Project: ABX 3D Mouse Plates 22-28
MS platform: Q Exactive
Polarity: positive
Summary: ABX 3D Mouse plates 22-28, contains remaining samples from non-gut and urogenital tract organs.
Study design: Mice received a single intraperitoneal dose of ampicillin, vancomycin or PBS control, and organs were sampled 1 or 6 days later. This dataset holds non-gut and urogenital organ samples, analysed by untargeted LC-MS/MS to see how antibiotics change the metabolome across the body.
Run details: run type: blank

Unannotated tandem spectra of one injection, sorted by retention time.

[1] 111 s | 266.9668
98.9843 (250), 140.9947 (999), 168.9897 (702)

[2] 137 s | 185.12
54.9606 (43), 84.9598 (999), 102.9702 (84), 124.8453 (54), 143.9967 (199), 162.0073 (95), 163.1154 (56)

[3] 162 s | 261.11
57.0701 (58), 84.9598 (358), 136.1273 (60), 261.1093 (999)

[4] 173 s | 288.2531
57.0703 (37), 90.9766 (56), 102.0549 (249), 116.0706 (708), 208.8836 (44), 264.8724 (44), 270.2417 (37), 288.2530 (999)

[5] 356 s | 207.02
115.9641 (999), 116.9723 (42), 133.9747 (226), 156.9907 (47), 165.9911 (91), 184.0016 (104)

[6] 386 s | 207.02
115.9640 (999), 133.9746 (259), 165.9908 (88), 184.0015 (122)

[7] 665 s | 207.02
115.9642 (999), 133.9749 (229), 148.0873 (76), 165.1137 (130), 165.9906 (64), 166.0978 (55), 184.0014 (83), 190.0981 (49)

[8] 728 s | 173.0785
59.0654 (13), 66.0293 (15), 82.0451 (18), 87.9774 (19), 112.9731 (17), 115.9309 (16), 118.9671 (72), 132.0805 (74), 141.9838 (20), 159.8977 (16), 165.8633 (16), 173.0787 (999)

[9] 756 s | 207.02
115.9642 (999), 133.9748 (221), 165.1138 (91), 165.9913 (67), 184.0013 (121)

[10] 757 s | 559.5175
66.0542 (51), 274.3288 (68), 328.9877 (61), 360.0375 (59), 451.2859 (78), 504.4606 (65), 516.3866 (77), 550.6484 (111), 559.5182 (999)

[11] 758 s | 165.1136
59.0608 (47), 66.0342 (52), 83.0605 (683), 107.0604 (310), 115.9641 (590), 116.9720 (145), 123.0918 (96), 124.0870 (711), 125.0711 (80), 125.0822 (256), 133.9745 (116), 147.0918 (47), 148.0869 (850), 149.0823 (46), 165.1137 (999)

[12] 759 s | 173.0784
52.9898 (19), 54.0414 (18), 64.9283 (18), 72.0449 (18), 73.0430 (17), 87.9770 (43), 118.9673 (37), 132.0804 (61), 135.9638 (21), 173.0788 (999)
